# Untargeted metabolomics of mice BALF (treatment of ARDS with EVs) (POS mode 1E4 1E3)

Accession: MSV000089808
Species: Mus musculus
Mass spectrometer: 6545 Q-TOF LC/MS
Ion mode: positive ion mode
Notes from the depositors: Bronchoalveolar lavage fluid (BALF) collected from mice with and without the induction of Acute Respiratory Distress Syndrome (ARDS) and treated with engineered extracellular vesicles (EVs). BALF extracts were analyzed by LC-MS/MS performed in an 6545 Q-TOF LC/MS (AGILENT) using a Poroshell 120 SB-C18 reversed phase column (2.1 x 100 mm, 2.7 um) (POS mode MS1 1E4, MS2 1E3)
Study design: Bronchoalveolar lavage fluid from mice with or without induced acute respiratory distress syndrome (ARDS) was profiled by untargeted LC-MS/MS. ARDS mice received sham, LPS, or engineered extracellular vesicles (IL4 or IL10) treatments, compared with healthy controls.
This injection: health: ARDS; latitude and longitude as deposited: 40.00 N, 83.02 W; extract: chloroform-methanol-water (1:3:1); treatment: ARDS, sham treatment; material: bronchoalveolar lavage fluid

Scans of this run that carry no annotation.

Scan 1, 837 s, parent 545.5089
Tall [30-100%]:
316.2664,298.2573
Medium [5-30%]:
315.2724,230.2495,102.0674,89.0597,80.0541
Short [0-5%]:
527.4973,512.9413,479.3179,378.3864,317.2689,297.2533,282.2564,242.2459,177.1104,73.0632,67.0149

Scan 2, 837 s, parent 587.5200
Tall [30-100%]:
587.5193
Short [0-5%]:
584.3564,584.0292,583.6768,543.9928,541.5150,516.3035,489.6906,469.7531,391.9441,380.6963,287.6840,274.1773,268.1441,231.2498,216.8741,210.1166,177.1107

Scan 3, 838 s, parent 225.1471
Tall [30-100%]:
210.9371,209.0292,179.1456,165.1295,98.9834,88.9758
Medium [5-30%]:
180.1698,172.8895,158.0148,109.0240,99.8564,79.0536
Short [0-5%]:
165.1768

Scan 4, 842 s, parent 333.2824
Tall [30-100%]:
333.2819
Medium [5-30%]:
310.6833,83.0863
Short [0-5%]:
317.1921,317.1442,317.0020,315.2050,315.0692,314.9350,301.9153,301.1286,301.0295,299.0602,287.0714,262.1640,158.9840

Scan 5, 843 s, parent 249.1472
Tall [30-100%]:
249.1440,230.9120,217.0499,203.9647,200.9507,184.9562,161.1334,148.9552,133.0989,88.9781,69.0676
Medium [5-30%]:
212.9224,201.0031,187.9160,172.9345,171.1121,87.0411,84.9577

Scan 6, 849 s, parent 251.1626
Tall [30-100%]:
251.1610,217.0695,200.8963,189.0002,178.9668,106.9625
Medium [5-30%]:
218.9974,215.9637,215.9431,204.0026,200.9590,200.9101,188.9131,186.9822,161.0942,149.1294,109.0982,83.0490

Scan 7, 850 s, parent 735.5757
Tall [30-100%]:
735.5810
Short [0-5%]:
732.2750,732.2204,715.2236,714.0486,701.3878,693.3372,692.3026,680.8666,677.8743,595.2350,582.4316,393.2008,184.0714,117.0518

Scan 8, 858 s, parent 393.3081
Tall [30-100%]:
393.3118,375.3020
Medium [5-30%]:
359.2350,357.2931,332.9910,283.2703,266.2481,149.0232,57.0672
Short [0-5%]:
375.2556,350.9198,348.2618,307.1964,289.1232,277.2020,240.0979,179.1415,71.0481

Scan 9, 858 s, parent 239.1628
Tall [30-100%]:
239.1600,192.9483,127.0441,97.0670
Medium [5-30%]:
192.9848,188.9841,157.9862,145.0077,69.0704,58.9580

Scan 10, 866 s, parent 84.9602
Tall [30-100%]:
84.9598,56.9662
Medium [5-30%]:
77.4639

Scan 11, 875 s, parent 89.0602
Tall [30-100%]:
89.0597
Medium [5-30%]:
72.9375,60.9844,56.9422

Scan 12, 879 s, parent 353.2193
Tall [30-100%]:
353.2187,309.1950,265.1672,243.1517,221.1367
Medium [5-30%]:
342.2104,331.2008,324.2056,294.8524,279.8377,250.8251,235.8108,199.1290,177.1117,168.1100,133.0851
Short [0-5%]:
274.1472,222.1371

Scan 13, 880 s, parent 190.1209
Tall [30-100%]:
190.1197,168.1100,146.0946,124.0810,102.0691,80.0555,73.0277
Medium [5-30%]:
146.0202,131.0690,74.0318,73.0658
Short [0-5%]:
160.9179,158.9929

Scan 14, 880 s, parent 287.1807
Tall [30-100%]:
243.1530,221.1404,199.1245,177.1123,133.0873
Medium [5-30%]:
221.1103,168.1037,134.0884,124.0807,89.0595,87.0431,80.0551,73.0660,73.0302
Short [0-5%]:
244.9426,243.3035,243.1954,124.1023

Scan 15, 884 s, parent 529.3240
Tall [30-100%]:
529.3245
Medium [5-30%]:
527.6714,527.4927,527.4337,527.3350,527.2456,527.1456,526.4131,518.6149,512.3115,508.0060,507.8149,503.3028,485.5514,485.2946,397.2421,309.1936,221.1435

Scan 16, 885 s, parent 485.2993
Tall [30-100%]:
485.2976,265.1651,133.0878
Medium [5-30%]:
483.6919,483.5359,483.3131,475.2983,468.0854,434.0976,419.4315,397.2488,364.7329,362.8351,362.4230,353.2159,324.2036,177.1126,102.0645

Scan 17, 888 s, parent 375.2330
Tall [30-100%]:
331.7052,331.2018,309.1948,287.1802,265.1602,243.1541
Medium [5-30%]:
375.2340,353.2205,345.8666,342.9632,340.0020,316.8591,309.6975,273.8369,244.2953,221.1399,177.1118,146.0914

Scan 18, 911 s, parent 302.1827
Tall [30-100%]:
302.1829
Short [0-5%]:
285.1949,270.1607,214.1256

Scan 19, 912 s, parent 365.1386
Tall [30-100%]:
365.1382
Medium [5-30%]:
333.1920
Short [0-5%]:
349.1281,348.3268,333.2262,332.9633,307.2695,307.1927,301.1667,203.9652,183.1360

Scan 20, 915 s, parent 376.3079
Tall [30-100%]:
376.3065
Medium [5-30%]:
341.2697,191.1791,151.0956
Short [0-5%]:
359.7280,359.2745,345.0042,344.2329,344.2127,313.0001,285.2105,263.1844,192.1804,135.1137,133.0824,121.1030

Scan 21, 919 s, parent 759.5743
Tall [30-100%]:
759.5723
Medium [5-30%]:
756.2054,670.4032
Short [0-5%]:
756.8389,756.0556,752.9918,751.2327,746.8560,738.5214,737.3161,735.4511,715.7207,675.9618,536.6430,243.1534,133.0844,102.0706,89.0615

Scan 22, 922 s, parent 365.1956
Tall [30-100%]:
365.1945
Medium [5-30%]:
333.2373,333.1453,315.1185,303.1068,291.1154,287.0104,267.1600,107.0698
Short [0-5%]:
333.1979,322.8907,282.9205,279.1913,207.1238,204.8841,156.1071,119.0829,57.0713

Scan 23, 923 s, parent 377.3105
Tall [30-100%]:
377.3113
Medium [5-30%]:
342.2710,191.1790,151.0974,133.0874
Short [0-5%]:
360.2477,345.1552,344.9770,344.8639,326.9346,317.1984,298.2514,271.1731,254.2232,253.2158,192.1853,169.1060,153.1298

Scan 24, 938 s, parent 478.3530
Tall [30-100%]:
478.3539,256.2646
Medium [5-30%]:
149.0237
Short [0-5%]:
257.2691,249.1154,193.0491

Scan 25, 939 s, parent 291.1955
Tall [30-100%]:
291.1954
Medium [5-30%]:
249.1841,227.1522,227.0729,195.1262,173.0427,149.1301,119.0847
Short [0-5%]:
259.0479,254.9918,245.1551,228.9710,223.0990,164.8695,155.1396,136.1218,105.0335,84.9596

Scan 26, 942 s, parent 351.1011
Tall [30-100%]:
319.1160,279.1701,251.0163,235.0769,95.0823
Medium [5-30%]:
319.2394,319.1889,315.1793,291.1981,287.2335,261.1462,237.1837,214.9178,199.1508,149.1250,89.0596
Short [0-5%]:
289.2395,202.2589

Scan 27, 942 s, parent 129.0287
Tall [30-100%]:
97.0042
Medium [5-30%]:
109.0251,100.9314,79.0140,76.9957,68.9836,64.9776
Short [0-5%]:
69.8938,56.9446

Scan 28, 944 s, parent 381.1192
Tall [30-100%]:
91.0547
Medium [5-30%]:
343.2288,336.2059,333.0491,329.2454,287.0077,273.1694,268.1462,261.0448,237.0062,218.9972,209.0387,206.9599,171.0675,164.9801,155.1091,105.0365,86.0976

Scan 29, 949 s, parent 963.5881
Tall [30-100%]:
685.4356
Medium [5-30%]:
686.4435,301.1412
Short [0-5%]:
961.9133,946.4815,741.1912,297.1624

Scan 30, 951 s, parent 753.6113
Tall [30-100%]:
695.4640,571.4704,475.4600,301.1416,146.9821
Medium [5-30%]:
626.4244,549.4895,497.8089,479.3343,478.3329,476.4633,340.1696,302.1443,221.1371,107.0875,95.0867,86.0977,57.0691

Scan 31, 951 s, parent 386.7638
Tall [30-100%]:
295.1960
Medium [5-30%]:
296.2007,293.1763,163.0154,162.9476,86.0966
Short [0-5%]:
323.2516,294.1798,240.2399,239.0906,225.1447,149.1314,119.0823,62.0603

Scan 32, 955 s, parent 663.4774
Tall [30-100%]:
663.4820,551.3311
Medium [5-30%]:
607.3935,497.3853,495.2656,57.0703
Short [0-5%]:
608.3932,497.4112,496.2739,439.1972,426.2157,414.2040,385.2140,383.1437,363.1706,353.1554,89.0541,60.0436

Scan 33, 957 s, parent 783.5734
Tall [30-100%]:
184.0737
Medium [5-30%]:
783.5721,724.4968,600.5023,146.9832,86.0974
Short [0-5%]:
738.0019,725.5066,723.4850,578.5170,577.5130,507.9618,265.2505,185.0755,111.1171,102.0680,89.0590,71.0853

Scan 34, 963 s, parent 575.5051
Tall [30-100%]:
575.5054
Short [0-5%]:
526.1994,499.2978,478.3249,222.8918,221.1140,214.2186,195.1360

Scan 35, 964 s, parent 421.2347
Tall [30-100%]:
421.2350,321.1450
Medium [5-30%]:
221.0585,146.9822,86.0976
Short [0-5%]:
419.1913,375.1280,370.9689,331.3001,322.1450,230.8183,214.9143,212.9580,203.0434,130.1623,89.0615,57.0677

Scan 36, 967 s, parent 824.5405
Tall [30-100%]:
756.5511
Medium [5-30%]:
757.5480,697.4767,678.8481,663.4875,573.4892,553.4592,551.5040,478.3359,294.2038,184.0717,146.9834,89.0598
Short [0-5%]:
750.2308,698.4840,547.2025,469.2576,199.1395

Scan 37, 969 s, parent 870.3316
Tall [30-100%]:
599.1179,294.2061
Medium [5-30%]:
600.1141,295.2108,259.1057,133.0873,112.0387
Short [0-5%]:
756.5465,435.7442,419.4016,279.2621,177.1097,74.0584

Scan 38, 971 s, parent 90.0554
Tall [30-100%]:
90.0564,64.0195

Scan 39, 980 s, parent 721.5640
Tall [30-100%]:
721.5614
Short [0-5%]:
700.3324,688.8326,686.1439,680.2841,637.3636,606.1111,554.4703,399.0963,184.0712,87.1016,86.0973,60.0820

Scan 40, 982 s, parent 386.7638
Tall [30-100%]:
295.1967
Medium [5-30%]:
297.2789,296.1972,109.1003,86.0960
Short [0-5%]:
302.2062,294.1806,279.2143,240.1376,227.1671,182.1213,158.1884,135.0787,108.0843,104.1067,95.0846,91.0553,57.0693

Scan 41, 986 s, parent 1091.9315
Tall [30-100%]:
734.5721,184.0741
Medium [5-30%]:
754.5345,735.5711,185.0765
Short [0-5%]:
906.4328,752.5370,734.6441,695.4618,672.3606,541.4066,478.3368,428.3863,89.0591,67.0149

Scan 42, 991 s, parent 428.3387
Tall [30-100%]:
428.3363
Short [0-5%]:
413.2704,396.4037,340.3439,339.3466,316.1813,315.1778,256.1757,165.0902,58.0634

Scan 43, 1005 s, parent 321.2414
Tall [30-100%]:
321.2417,256.9189,252.8690,206.9116
Medium [5-30%]:
289.1846,280.2959,258.9974,239.9459,219.1732,88.9776,57.0676
Short [0-5%]:
256.9848

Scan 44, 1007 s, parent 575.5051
Tall [30-100%]:
575.5056
Medium [5-30%]:
568.8282
Short [0-5%]:
573.8618,557.4036,553.0892,492.8658,483.1930,470.9941,297.2373,204.0840,69.0684

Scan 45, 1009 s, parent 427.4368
Tall [30-100%]:
427.4400
Medium [5-30%]:
395.4062,339.3450,214.2155
Short [0-5%]:
425.4320,411.7566,411.2789,410.2952,409.2869,409.1570,395.3641,395.2085,395.1013,357.3577,353.3203,214.7498,101.0790

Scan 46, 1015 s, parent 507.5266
Tall [30-100%]:
507.5262,268.3026
Medium [5-30%]:
379.0499,242.2819,214.2534,184.0734,113.1332,83.0867,69.0689
Short [0-5%]:
475.3578,416.2313,399.2354,394.9181,314.2744,293.1759,235.1022,195.0028,153.1258

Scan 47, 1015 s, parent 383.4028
Tall [30-100%]:
351.7105,351.2051,334.0373,318.9055,288.0044,281.1575,277.2070,228.1945,195.1734,165.1597,163.1129,149.0402,132.0936,111.1139,83.0872,64.9769,57.0682
Medium [5-30%]:
303.2186

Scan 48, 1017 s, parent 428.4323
Tall [30-100%]:
428.4365
Medium [5-30%]:
412.7648,396.4126,340.3463,90.9766,58.0651
Short [0-5%]:
413.2686,412.2557,411.7560,397.2571,396.8882,365.1448,364.8592,360.3244,339.3622,339.3415,315.2656,155.1260

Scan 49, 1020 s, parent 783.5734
Tall [30-100%]:
184.0739
Medium [5-30%]:
783.5707,724.4927,185.0782,146.9828,86.0974
Short [0-5%]:
725.5002,600.5087,578.5201,57.0681

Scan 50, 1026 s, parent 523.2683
Tall [30-100%]:
523.2655,184.0735
Medium [5-30%]:
506.3661,243.1083,186.0800,185.0644,109.1001,104.1063,85.1003
Short [0-5%]:
427.8251,376.2860,338.2821,293.1822,245.9472,227.1983,211.0901,67.0122,57.0710

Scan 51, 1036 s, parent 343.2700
Tall [30-100%]:
343.2685,311.2433
Medium [5-30%]:
312.2443,311.1671,279.2152,227.2319,59.0296
Short [0-5%]:
329.2513,326.2001,325.3291,325.3032,312.1675,280.2315

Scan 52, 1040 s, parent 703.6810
Tall [30-100%]:
703.6792
Medium [5-30%]:
668.7117,363.3359
Short [0-5%]:
688.3580,486.8712,322.9570,242.2824

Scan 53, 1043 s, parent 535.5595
Tall [30-100%]:
535.5576
Medium [5-30%]:
268.2997,242.2874,97.1011
Short [0-5%]:
478.3241,473.9518,469.3456,460.2931,335.1801,277.0987,262.2464,243.2822,196.9406,158.1199,142.1553,121.1022,69.0708,57.0686

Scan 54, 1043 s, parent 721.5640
Tall [30-100%]:
184.0741
Medium [5-30%]:
721.5626,185.0761
Short [0-5%]:
125.0005

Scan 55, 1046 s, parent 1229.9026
Tall [30-100%]:
1229.9011
Short [0-5%]:
1227.8712,1227.7855,922.1439,872.5314,752.7162,733.5577,619.4225,81.8680

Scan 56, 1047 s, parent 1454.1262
Tall [30-100%]:
1454.1262,734.5680,184.0745
Medium [5-30%]:
735.5772,720.5836,720.5555,185.0773
Short [0-5%]:
1451.7219,801.5564,780.5454,757.5602,744.5499,733.5499,732.5698,721.5860,719.5760,104.1064,86.0927

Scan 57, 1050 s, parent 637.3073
Tall [30-100%]:
637.3037,581.2450
Medium [5-30%]:
582.2460,525.1813,393.0838,146.0954,99.1158
Short [0-5%]:
581.3342,475.8193,363.3340,260.9984,239.0429,147.1206,134.0904,115.0494

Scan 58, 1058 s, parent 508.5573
Tall [30-100%]:
508.5578
Short [0-5%]:
476.4108,475.8691,327.1964

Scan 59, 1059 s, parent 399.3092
Tall [30-100%]:
399.3093
Medium [5-30%]:
321.2099,320.1977,319.1961,187.2263,86.0969
Short [0-5%]:
369.2212,352.8330,317.1710,316.0642,295.1992,214.9218,188.2294,186.2216,163.0143,124.9971,71.0835,57.0683

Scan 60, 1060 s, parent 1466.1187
Tall [30-100%]:
1466.1155,734.5693,732.5524,184.0740
Medium [5-30%]:
748.5864,735.5822,733.5589
Short [0-5%]:
746.5728,733.4882,198.0877,185.0742
